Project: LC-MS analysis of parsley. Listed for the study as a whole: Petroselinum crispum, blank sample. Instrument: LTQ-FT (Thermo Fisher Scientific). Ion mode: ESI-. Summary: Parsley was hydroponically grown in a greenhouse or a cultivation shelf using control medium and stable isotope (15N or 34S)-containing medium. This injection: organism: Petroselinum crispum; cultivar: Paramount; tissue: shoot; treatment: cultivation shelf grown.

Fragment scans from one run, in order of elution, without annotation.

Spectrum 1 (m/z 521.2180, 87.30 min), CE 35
176.9978 <0.258>
191.1280 <0.187>
209.1939 <0.127>
235.0412 <0.482>
281.1809 <0.086>
283.3329 <0.107>
285.1200 <0.326>
311.3242 <0.134>
326.0779 <0.173>
433.2511 <0.720>
434.3723 <1.000>
449.0937 <0.119>
467.5593 <0.217>
502.3653 <0.354>

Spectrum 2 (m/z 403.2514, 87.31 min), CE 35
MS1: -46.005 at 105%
152.9882 <0.333>
205.2127 <0.060>
241.0805 <0.049>
309.7288 <0.084>
331.3536 <0.132>
339.1498 <1.000>
340.3116 <0.062>
357.1911 <0.320>
358.0305 <0.079>
359.0242 <0.098>
367.1193 <0.162>
368.2686 <0.076>
371.2747 <0.131>
385.1303 <0.751>

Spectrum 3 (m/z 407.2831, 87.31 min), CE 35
343.2281 <0.060>
361.2277 <0.025>
389.3912 <1.000>

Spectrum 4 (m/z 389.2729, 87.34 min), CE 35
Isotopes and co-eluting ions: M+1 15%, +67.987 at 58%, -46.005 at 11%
213.1327 <0.029>
343.2273 <0.080>
353.4257 <0.023>
371.3163 <1.000>
372.3522 <0.112>
373.4626 <0.093>

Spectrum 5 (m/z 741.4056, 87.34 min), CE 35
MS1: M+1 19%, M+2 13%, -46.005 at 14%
277.1695 <0.415>
319.2943 <0.140>
489.1517 <0.143>
505.2415 <1.000>
592.6037 <0.173>
595.4382 <0.344>
626.3632 <0.140>
636.7959 <0.193>
679.4841 <0.306>
683.6990 <0.161>
695.0189 <0.146>
695.6528 <0.905>
697.6495 <0.460>
699.4208 <0.196>

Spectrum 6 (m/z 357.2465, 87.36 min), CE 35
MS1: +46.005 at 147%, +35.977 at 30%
170.9947 <0.038>
215.2214 <0.043>
243.2346 <0.058>
257.2164 <0.070>
271.2732 <0.057>
273.0170 <0.037>
285.3501 <0.060>
299.2561 <0.116>
311.1808 <0.079>
315.3625 <0.038>
323.3057 <0.065>
329.2879 <0.043>
339.3435 <1.000>
341.3753 <0.260>

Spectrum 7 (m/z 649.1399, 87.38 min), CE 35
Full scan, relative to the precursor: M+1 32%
247.1922 <0.046>
277.2755 <0.072>
341.1624 <0.046>
370.9936 <0.059>
450.4625 <0.051>
510.4138 <0.041>
529.2789 <0.055>
573.4194 <0.075>
585.7059 <0.066>
602.6015 <0.040>
605.1961 <1.000>
628.3940 <0.058>
631.0474 <0.087>
631.7083 <0.055>

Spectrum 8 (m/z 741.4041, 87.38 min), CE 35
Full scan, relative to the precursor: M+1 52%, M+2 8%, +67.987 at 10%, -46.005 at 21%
445.2405 <0.178>
505.3062 <1.000>
513.1364 <0.222>
558.2330 <0.235>
579.2866 <0.115>
588.2945 <0.209>
595.5925 <0.341>
623.5762 <0.204>
667.2443 <0.240>
674.4068 <0.117>
695.1528 <0.410>
705.6987 <0.279>
722.7764 <0.190>
723.5550 <0.263>

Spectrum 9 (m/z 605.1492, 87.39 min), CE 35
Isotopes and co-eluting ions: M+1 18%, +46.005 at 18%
269.1144 <1.000>
311.2066 <0.160>
443.3071 <0.061>
446.2635 <0.041>
455.2482 <0.044>
473.1968 <0.331>
530.3050 <0.033>
531.3106 <0.034>
545.2620 <0.589>
547.5777 <0.043>
559.9108 <0.030>
563.2802 <0.737>
574.5504 <0.022>
587.3193 <0.035>

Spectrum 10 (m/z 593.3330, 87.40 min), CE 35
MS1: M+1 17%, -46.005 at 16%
269.1264 <0.527>
284.1799 <0.175>
299.1838 <1.000>
343.7679 <0.082>
391.2133 <0.124>
409.4019 <0.146>
485.5128 <0.086>
503.4107 <0.073>
504.2263 <0.063>
519.1060 <0.117>
531.5761 <0.175>
547.0529 <0.896>
557.1860 <0.087>
575.3304 <0.310>

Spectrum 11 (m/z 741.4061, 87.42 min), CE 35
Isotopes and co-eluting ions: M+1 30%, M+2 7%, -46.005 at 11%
227.2316 <0.202>
253.2394 <0.141>
369.3228 <0.165>
408.2350 <0.339>
441.4440 <0.127>
483.5294 <0.161>
505.3241 <1.000>
631.2502 <0.147>
641.4101 <0.095>
657.7466 <0.123>
659.2791 <0.234>
695.3881 <0.784>
697.4158 <0.158>
723.2136 <0.327>

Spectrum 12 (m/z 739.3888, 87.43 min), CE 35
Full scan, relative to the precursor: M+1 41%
249.2826 <0.025>
272.2712 <0.048>
341.2265 <0.054>
375.4457 <0.030>
461.1154 <0.033>
483.4684 <0.028>
555.5621 <0.037>
595.8041 <0.022>
692.8560 <0.162>
693.4786 <1.000>
703.6839 <0.040>

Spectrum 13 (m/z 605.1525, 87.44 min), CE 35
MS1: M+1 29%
269.0889 <1.000>
311.3357 <0.022>
431.4499 <0.022>
443.2488 <0.065>
473.1495 <0.300>
506.1421 <0.037>
545.2953 <0.432>
559.0712 <0.032>
563.3197 <0.880>
586.9434 <0.066>

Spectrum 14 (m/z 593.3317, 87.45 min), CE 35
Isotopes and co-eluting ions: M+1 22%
269.1660 <0.420>
283.9824 <0.121>
299.1713 <0.742>
341.2620 <0.146>
363.1565 <0.134>
366.1880 <0.096>
391.2265 <0.200>
409.3000 <0.177>
433.3763 <0.208>
513.6276 <0.123>
547.2763 <1.000>
575.5595 <0.288>
577.3795 <0.103>
584.1913 <0.098>

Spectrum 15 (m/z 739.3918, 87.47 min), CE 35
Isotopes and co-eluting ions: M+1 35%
249.0539 <0.123>
249.7238 <0.029>
272.2565 <0.058>
325.2043 <0.026>
402.3953 <0.029>
443.0547 <0.032>
457.3530 <0.031>
461.3312 <0.049>
479.3518 <0.026>
517.5689 <0.050>
664.0212 <0.084>
693.3694 <1.000>
693.9813 <0.075>
721.2343 <0.057>

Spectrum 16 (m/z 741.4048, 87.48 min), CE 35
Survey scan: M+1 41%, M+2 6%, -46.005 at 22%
277.2371 <0.067>
279.3036 <0.168>
415.2405 <0.026>
507.3486 <1.000>
725.3345 <0.044>

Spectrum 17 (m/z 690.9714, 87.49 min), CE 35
247.0616 <0.309>
261.1116 <0.181>
263.2557 <0.153>
268.2678 <0.354>
379.3959 <0.140>
395.4654 <0.166>
398.1924 <0.210>
408.1976 <0.149>
472.1242 <0.408>
522.9235 <0.243>
644.3953 <0.177>
646.3873 <1.000>
647.0599 <0.234>
672.5125 <0.854>

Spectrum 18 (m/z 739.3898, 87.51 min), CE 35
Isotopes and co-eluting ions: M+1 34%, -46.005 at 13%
249.2821 <0.036>
393.1513 <0.021>
461.3690 <0.077>
647.4882 <0.021>
674.8565 <0.022>
693.3780 <1.000>
694.1841 <0.024>
695.3954 <0.024>

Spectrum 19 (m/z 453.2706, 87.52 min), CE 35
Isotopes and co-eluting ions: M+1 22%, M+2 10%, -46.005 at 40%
407.3242 <1.000>
435.1622 <0.071>

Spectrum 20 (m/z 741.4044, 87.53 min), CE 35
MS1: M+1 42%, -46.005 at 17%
326.2732 <0.301>
434.2479 <0.292>
489.5917 <0.690>
506.3663 <0.418>
547.0258 <0.737>
554.8539 <0.201>
581.1813 <0.301>
650.1937 <0.446>
651.7786 <0.501>
678.7036 <0.223>
696.2200 <0.628>
698.3266 <0.351>
706.3194 <0.496>
724.4339 <1.000>

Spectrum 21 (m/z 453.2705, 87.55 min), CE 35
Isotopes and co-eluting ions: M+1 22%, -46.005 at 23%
407.3754 <1.000>
435.0844 <0.049>

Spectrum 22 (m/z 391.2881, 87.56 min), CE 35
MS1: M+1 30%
276.1638 <0.146>
337.2797 <0.051>
345.2423 <1.000>
346.8540 <0.037>
373.3681 <0.229>

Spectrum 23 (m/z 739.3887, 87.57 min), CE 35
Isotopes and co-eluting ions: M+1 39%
235.0373 <0.038>
249.1846 <0.071>
447.2397 <0.028>
460.4163 <0.023>
462.2410 <0.035>
555.5630 <0.040>
693.4624 <0.254>
694.5719 <1.000>
696.2220 <0.054>
703.9365 <0.027>
722.2287 <0.027>
723.5085 <0.023>

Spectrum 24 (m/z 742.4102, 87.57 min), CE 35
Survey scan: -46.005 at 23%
253.0725 <0.762>
338.2994 <0.336>
412.4020 <0.362>
443.2195 <0.231>
458.3667 <0.372>
483.5165 <0.530>
491.0554 <0.596>
505.9932 <0.863>
592.6169 <0.336>
696.4079 <0.594>
706.6607 <1.000>
718.7207 <0.267>
723.7912 <0.727>
734.1149 <0.825>

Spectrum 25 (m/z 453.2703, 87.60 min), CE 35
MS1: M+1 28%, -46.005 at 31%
407.3587 <1.000>
435.1581 <0.024>

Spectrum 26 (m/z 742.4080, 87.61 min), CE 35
255.2770 <0.559>
310.9370 <0.321>
358.2410 <0.346>
412.4005 <0.358>
458.3387 <0.431>
576.3783 <0.399>
670.4429 <0.416>
678.6226 <0.240>
682.4247 <0.378>
696.2154 <0.973>
704.0799 <0.452>
706.3157 <0.654>
710.3499 <0.272>
724.6183 <1.000>

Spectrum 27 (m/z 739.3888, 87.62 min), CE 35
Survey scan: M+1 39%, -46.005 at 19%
248.9436 <0.028>
249.9575 <0.045>
387.1729 <0.030>
410.6710 <0.030>
461.2864 <0.028>
462.4307 <0.033>
502.4559 <0.070>
660.1643 <0.028>
678.3679 <0.026>
694.3890 <1.000>
710.5180 <0.039>
721.4238 <0.024>
725.0292 <0.071>
735.5596 <0.045>

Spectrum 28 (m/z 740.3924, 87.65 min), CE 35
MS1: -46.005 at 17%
225.0627 <0.033>
293.2921 <0.039>
443.2557 <0.035>
450.4844 <0.040>
461.4265 <0.065>
462.4679 <0.043>
466.9035 <0.081>
553.0170 <0.075>
693.6865 <0.038>
694.5256 <1.000>
696.2572 <0.060>
704.4927 <0.034>
721.5009 <0.048>
722.3865 <0.037>

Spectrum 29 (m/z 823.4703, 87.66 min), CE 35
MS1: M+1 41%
397.2562 <0.058>
415.2808 <0.030>
476.5020 <0.032>
519.5397 <0.025>
545.4587 <0.037>
567.4072 <0.212>
585.3096 <1.000>
643.6757 <0.022>
661.5834 <0.074>
763.2911 <0.022>
777.2554 <0.037>
786.5765 <0.084>
790.7145 <0.023>
805.3859 <0.293>

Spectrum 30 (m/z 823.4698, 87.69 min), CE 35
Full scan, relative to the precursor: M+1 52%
397.2488 <0.029>
415.2773 <0.035>
423.2902 <0.024>
527.2772 <0.024>
545.2763 <0.037>
567.3099 <0.324>
585.2952 <1.000>
643.4437 <0.052>
661.7455 <0.088>
787.4958 <0.051>
805.5905 <0.135>
